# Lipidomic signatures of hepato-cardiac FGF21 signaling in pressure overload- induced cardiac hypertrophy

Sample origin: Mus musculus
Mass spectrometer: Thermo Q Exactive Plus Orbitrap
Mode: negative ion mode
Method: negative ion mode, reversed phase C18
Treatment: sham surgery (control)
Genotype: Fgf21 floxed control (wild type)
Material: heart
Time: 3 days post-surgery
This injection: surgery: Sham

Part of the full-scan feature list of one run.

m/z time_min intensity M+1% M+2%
340.941 2.97 9.8e4 - -
230.988 2.97 8.6e4 - -
503.192 2.97 8.4e4 - -
313.863 2.97 8.2e4 - -
825.074 2.97 7.9e4 - -
297.868 2.97 7.8e4 - -
839.489 2.97 7.7e4 - -
722.600 2.98 2.2e5 - -
403.307 2.98 2.1e5 27 -
343.853 2.98 2.0e5 - -
314.861 2.98 1.5e5 - -
243.953 2.98 1.4e5 - -
528.187 2.98 1.3e5 - -
331.829 2.98 1.2e5 - -
529.185 2.98 1.1e5 - -
473.283 2.98 1.1e5 - -
297.163 2.98 7.7e4 - -
298.866 2.98 7.6e4 - -
826.071 2.98 7.6e4 - -
603.047 2.98 7.4e4 - -
492.782 2.98 7.1e4 - -
591.028 2.98 7.0e4 - -
319.003 2.99 9.9e4 - -
161.912 3.00 2.7e5 - -
212.997 3.00 8.9e4 - -
583.040 3.00 7.6e4 - -
451.039 3.00 6.8e4 - -
260.899 3.01 2.0e5 - -
199.864 3.01 1.5e5 - -
203.857 3.01 1.1e5 - -
202.858 3.01 1.0e5 - -
469.030 3.01 9.1e4 - -
447.028 3.01 8.9e4 - -
245.004 3.01 8.7e4 - -
170.832 3.01 7.6e4 - -
597.019 3.01 7.1e4 - -
429.037 3.01 6.9e4 - -
453.018 3.01 6.9e4 - -
483.045 3.01 6.6e4 - -
559.041 3.01 6.4e4 - -
217.878 3.02 1.4e5 - -
355.021 3.02 1.3e5 - -
190.858 3.02 1.1e5 - -
533.042 3.02 8.7e4 - -
465.018 3.02 8.5e4 - -
419.033 3.02 8.4e4 - -
324.895 3.02 7.3e4 - -
621.038 3.02 6.9e4 - -
286.996 3.02 6.7e4 - -
240.890 3.02 6.5e4 - -
293.176 3.03 8.9e4 - -
365.025 3.03 8.5e4 - -
227.907 3.03 7.4e4 - -
501.036 3.03 7.0e4 - -
327.008 3.03 6.9e4 - -
214.993 3.04 9.4e4 - -
305.023 3.04 8.7e4 - -
410.177 3.04 7.7e4 - -
539.035 3.04 7.0e4 - -
515.052 3.04 6.7e4 - -
515.015 3.05 8.3e4 - -
582.415 3.15 7.2e4 34 -
256.955 3.16 7.3e4 - -
839.488 3.26 2.7e5 51 -
494.362 3.27 1.0e5 26 -
815.489 3.33 1.4e5 58 -
511.277 3.33 1.3e5 27 -
425.307 3.42 7.4e4 33 -
864.541 3.48 1.0e5 - -
212.997 3.51 7.6e4 - -
882.552 3.52 1.3e5 67 -
791.488 3.52 9.3e4 - -
968.428 3.53 7.9e4 80 -
965.429 3.56 1.3e5 51 37
818.557 3.56 7.7e4 - -
230.988 3.56 7.5e4 - -
624.425 3.57 2.6e5 39 -
650.441 3.57 7.9e4 - -
192.855 3.60 7.2e4 - -
767.488 3.61 8.1e4 49 -
183.855 3.61 6.4e4 - -
778.504 3.66 1.4e5 51 -
842.556 3.66 6.8e4 48 -
244.897 3.75 1.3e5 - -
804.520 3.77 1.3e5 - -
415.212 3.78 9.5e4 - -
405.017 3.79 9.8e4 - -
469.030 3.79 7.8e4 - -
386.209 3.80 2.9e5 - -
490.786 3.80 9.5e4 - -
337.030 3.80 8.8e4 - -
305.023 3.80 8.0e4 - -
223.019 3.80 6.9e4 - -
387.027 3.81 1.1e5 - -
456.833 3.81 7.6e4 - -
412.193 3.82 2.4e5 - -
511.277 3.82 1.5e5 - -
526.170 3.82 1.3e5 33 -
242.906 3.82 8.0e4 - -
805.523 3.82 6.5e4 - -
373.011 3.83 1.1e5 - -
245.004 3.83 8.1e4 - -
419.033 3.83 8.0e4 - -
428.188 3.83 7.1e4 - -
611.035 3.83 6.8e4 - -
340.941 3.84 9.2e4 - -
401.006 3.84 8.9e4 - -
212.997 3.84 8.9e4 - -
604.462 3.85 1.2e5 - -
920.427 3.86 6.9e4 - -
806.536 3.90 6.9e4 - -
870.531 3.91 2.0e5 50 -
300.785 3.98 9.8e4 34 -
762.509 3.99 9.6e4 54 -
234.820 4.04 8.4e4 - -
200.851 4.06 1.7e5 - -
662.465 4.07 6.7e4 - -
867.520 4.08 3.2e5 55 16
843.520 4.10 2.4e5 54 14
788.525 4.10 6.5e4 53 -
782.478 4.11 1.2e5 66 -
819.520 4.12 1.9e5 49 18
854.499 4.13 2.0e5 59 19
905.520 4.14 7.8e4 61 -
299.777 4.19 7.2e4 - -
880.515 4.22 2.6e5 - -
764.467 4.22 1.6e5 42 -
219.832 4.23 1.8e5 - -
417.876 4.26 7.8e4 - -
840.541 4.31 7.3e4 47 -
830.499 4.35 2.2e5 57 -
277.875 4.35 1.0e5 - -
197.856 4.36 8.3e4 - -
881.520 4.38 2.3e5 53 17
894.589 4.40 1.9e5 52 17
910.584 4.41 1.0e5 47 -
855.504 4.41 1.0e5 - -
869.536 4.41 9.1e4 - -
793.504 4.42 9.1e4 39 -
817.504 4.44 2.6e5 49 -
212.997 4.44 6.8e4 - -
856.515 4.46 1.2e5 - -
821.591 4.46 1.1e5 51 -
1021.476 4.46 9.9e4 - -
183.855 4.47 7.0e4 - -
212.997 4.48 7.7e4 - -
245.004 4.49 6.5e4 - -
795.520 4.50 1.2e5 44 -
287.904 4.52 2.2e5 - -
283.782 4.52 1.0e5 - -
1022.477 4.52 6.4e4 - -
857.520 4.53 3.1e5 47 -
758.478 4.53 7.3e4 40 -
212.997 4.54 8.1e4 - -
882.551 4.56 7.6e4 57 -
806.500 4.57 9.8e4 48 -
245.004 4.61 7.2e4 - -
230.988 4.61 7.0e4 - -
761.546 4.62 9.1e4 - -
446.804 4.63 7.1e4 - -
806.536 4.64 2.2e5 50 12
212.997 4.64 6.6e4 - -
243.899 4.64 1.3e5 - -
222.884 4.64 8.9e4 - -
804.520 4.65 8.4e4 - -
652.457 4.67 3.0e5 34 -
840.541 4.68 7.2e4 - -
349.817 4.70 1.2e5 - -
216.846 4.70 8.2e4 - -
245.004 4.70 8.1e4 - -
230.987 4.70 6.7e4 - -
220.887 4.71 1.5e5 - -
212.997 4.71 8.0e4 - -
322.798 4.73 1.0e5 - -
335.014 4.73 8.1e4 - -
1071.491 4.74 1.3e5 68 -
331.829 4.74 7.3e4 - -
367.021 4.74 6.9e4 - -
1036.539 4.74 6.9e4 80 -
845.518 4.75 3.2e5 - -
301.956 4.75 1.7e5 - -
933.423 4.75 1.6e5 68 -
359.846 4.75 1.4e5 - -
243.914 4.75 9.5e4 - -
938.593 4.75 9.4e4 57 -
932.424 4.75 7.1e4 - -
798.530 4.76 1.8e5 - -
762.509 4.76 9.4e4 - -
358.848 4.76 9.0e4 - -
183.855 4.76 8.6e4 - -
334.824 4.76 6.7e4 - -
212.997 4.77 9.8e4 - -
332.827 4.78 2.0e5 - -
860.546 4.78 1.9e5 49 -
230.988 4.78 8.9e4 - -
1070.492 4.78 8.0e4 - -
349.014 4.79 7.0e4 - -
894.567 4.80 7.9e4 - -
308.998 4.81 1.1e5 - -
409.312 4.83 2.4e5 35 -
834.531 4.84 1.5e5 - -
599.035 4.84 7.1e4 - -
895.570 4.84 6.5e4 - -
795.520 4.87 1.2e5 59 -
825.539 4.87 1.2e5 - -
874.562 4.88 2.1e5 - -
835.534 4.88 7.4e4 - -
970.462 4.90 7.8e4 - -
971.460 4.91 1.1e5 56 -
230.988 4.91 9.1e4 - -
743.488 4.92 1.0e5 - -
217.878 4.92 6.9e4 - -
212.997 4.93 8.9e4 - -
821.535 4.94 6.5e4 - -
230.988 4.97 7.1e4 - -
229.861 4.99 1.3e5 - -
722.499 4.99 6.7e4 - -
856.551 5.00 1.7e5 56 -
212.997 5.01 9.6e4 - -
245.004 5.03 9.0e4 - -
230.988 5.03 7.3e4 - -
983.439 5.03 6.5e4 - -
212.997 5.04 9.8e4 - -
264.991 5.04 7.7e4 - -
772.494 5.05 1.6e5 47 -
804.499 5.05 1.5e5 58 -
427.021 5.05 7.0e4 - -
341.858 5.06 2.9e5 - -
749.546 5.06 1.8e5 54 -
343.853 5.06 1.2e5 - -
314.861 5.06 1.1e5 - -
265.011 5.06 1.1e5 - -
1047.492 5.08 9.2e4 76 -
481.013 5.08 7.4e4 - -
565.012 5.08 6.6e4 - -
806.499 5.09 3.1e5 50 -
355.020 5.09 1.9e5 - -
273.017 5.09 1.4e5 - -
816.520 5.09 1.2e5 51 -
788.526 5.09 8.4e4 - -
224.997 5.09 7.5e4 - -
244.985 5.09 7.3e4 - -
491.034 5.09 7.1e4 - -
262.995 5.10 1.1e5 - -
332.998 5.10 9.1e4 - -
778.504 5.10 7.4e4 - -
245.004 5.11 1.1e5 - -
341.004 5.12 1.4e5 - -
858.566 5.12 1.1e5 62 -
252.991 5.12 7.9e4 - -
997.476 5.13 1.8e5 65 26
435.008 5.13 7.4e4 - -
962.523 5.14 1.1e5 70 -
996.477 5.15 1.0e5 - -
245.004 5.16 7.9e4 - -
916.534 5.16 6.5e4 62 -
908.583 5.17 2.1e5 - -
794.535 5.17 6.9e4 - -
605.044 5.17 6.6e4 - -
786.509 5.18 1.3e5 56 -
838.519 5.18 6.8e4 - -
212.997 5.20 1.1e5 - -
581.044 5.20 6.6e4 - -
239.014 5.21 6.6e4 - -
960.443 5.21 6.5e4 - -
909.586 5.22 1.3e5 53 -
401.006 5.22 1.0e5 - -
748.515 5.22 6.8e4 - -
832.515 5.23 3.0e5 - -
916.572 5.23 1.1e5 - -
349.013 5.23 7.1e4 - -
230.988 5.24 9.9e4 - -
207.004 5.24 6.8e4 - -
356.999 5.25 1.1e5 - -
281.006 5.25 8.5e4 - -
336.994 5.25 7.3e4 - -
507.028 5.25 7.1e4 - -
413.026 5.25 6.5e4 - -
283.001 5.27 1.2e5 - -
447.028 5.27 1.1e5 - -
204.989 5.27 9.3e4 - -
385.011 5.27 8.2e4 - -
291.007 5.28 1.8e5 - -
373.011 5.28 1.5e5 - -
415.021 5.28 1.3e5 - -
209.004 5.28 1.3e5 - -
943.552 5.28 1.1e5 - -
451.039 5.28 1.0e5 - -
267.006 5.28 9.3e4 - -
561.037 5.28 8.9e4 - -
269.005 5.28 7.9e4 - -
647.053 5.28 7.3e4 - -
737.497 5.28 7.1e4 - -
589.032 5.28 6.8e4 - -
278.990 5.28 6.6e4 - -
829.523 5.29 1.7e5 - -
156.894 5.29 1.3e5 - -
235.000 5.29 1.2e5 - -
160.891 5.29 1.1e5 - -
245.004 5.29 9.9e4 - -
842.535 5.29 9.5e4 - -
331.003 5.29 8.6e4 - -
389.006 5.29 8.6e4 - -
463.040 5.29 8.5e4 - -
467.014 5.29 8.3e4 - -
573.037 5.29 7.8e4 - -
725.044 5.29 7.8e4 - -
305.003 5.29 7.1e4 - -
228.992 5.29 6.8e4 - -
675.047 5.29 6.5e4 - -
463.003 5.29 6.4e4 - -
653.045 5.29 6.4e4 - -
253.010 5.29 6.4e4 - -
533.042 5.30 1.0e5 - -
286.996 5.30 9.6e4 - -
865.536 5.30 9.6e4 - -
164.894 5.30 8.6e4 - -
475.022 5.30 8.4e4 - -
319.039 5.30 8.1e4 - -
687.047 5.30 7.2e4 - -
363.009 5.30 6.9e4 - -
623.034 5.30 6.8e4 - -
815.524 5.31 1.2e5 - -
437.023 5.31 1.2e5 - -
383.015 5.31 1.1e5 - -
433.012 5.31 1.0e5 - -
449.024 5.31 8.6e4 - -
587.015 5.31 8.2e4 - -
255.026 5.31 7.8e4 - -
284.997 5.31 7.4e4 - -
665.044 5.31 7.1e4 - -
348.993 5.31 7.0e4 - -
206.942 5.31 6.9e4 - -
763.512 5.31 6.7e4 - -
828.519 5.32 3.0e5 - -
162.892 5.32 2.2e5 - -
204.939 5.32 1.5e5 - -
387.027 5.32 1.2e5 - -
519.027 5.32 1.0e5 - -
928.511 5.32 1.0e5 - -
212.997 5.32 1.0e5 - -
369.000 5.32 9.7e4 - -
195.006 5.32 9.1e4 - -
505.012 5.32 8.4e4 - -
527.015 5.32 8.1e4 - -
535.022 5.32 8.0e4 - -
597.055 5.32 7.8e4 - -
575.053 5.32 7.6e4 - -
274.996 5.32 7.6e4 - -
533.006 5.32 7.3e4 - -
605.043 5.32 6.8e4 - -
266.990 5.32 6.7e4 - -
539.035 5.32 6.7e4 - -
473.005 5.32 6.6e4 - -
231.931 5.33 3.0e5 - -
187.977 5.33 2.9e5 - -
180.972 5.33 1.8e5 - -
736.494 5.33 1.7e5 - -
159.893 5.33 1.4e5 - -
202.939 5.33 1.4e5 - -
214.993 5.33 1.4e5 - -
201.940 5.33 1.3e5 - -
197.002 5.33 1.2e5 - -
187.941 5.33 1.1e5 - -
501.036 5.33 1.0e5 - -
198.941 5.33 1.0e5 - -
413.025 5.33 9.9e4 - -
154.973 5.33 9.4e4 - -
158.892 5.33 9.3e4 - -
190.887 5.33 9.3e4 - -
617.025 5.33 9.1e4 - -
715.041 5.33 8.6e4 - -
559.041 5.33 8.2e4 - -
892.554 5.33 8.0e4 - -
515.052 5.33 7.9e4 - -
236.995 5.33 7.5e4 - -
185.002 5.33 7.2e4 - -
203.940 5.33 7.0e4 - -
293.006 5.33 6.7e4 - -
1025.494 5.35 1.3e5 - -
579.028 5.35 1.1e5 - -
301.012 5.35 8.9e4 - -
790.540 5.35 8.8e4 - -
541.031 5.35 8.6e4 - -
513.019 5.35 8.6e4 - -
565.049 5.35 8.4e4 - -
852.576 5.35 8.2e4 - -
367.004 5.35 8.2e4 - -
509.024 5.35 7.3e4 - -
184.889 5.35 7.2e4 - -
313.012 5.35 6.9e4 - -
661.032 5.35 6.7e4 - -
537.018 5.36 1.0e5 - -
257.005 5.36 9.3e4 - -
401.043 5.36 8.8e4 - -
521.025 5.36 8.8e4 - -
161.893 5.36 8.7e4 - -
321.018 5.36 8.2e4 - -
908.423 5.36 7.7e4 - -
789.057 5.36 7.4e4 - -
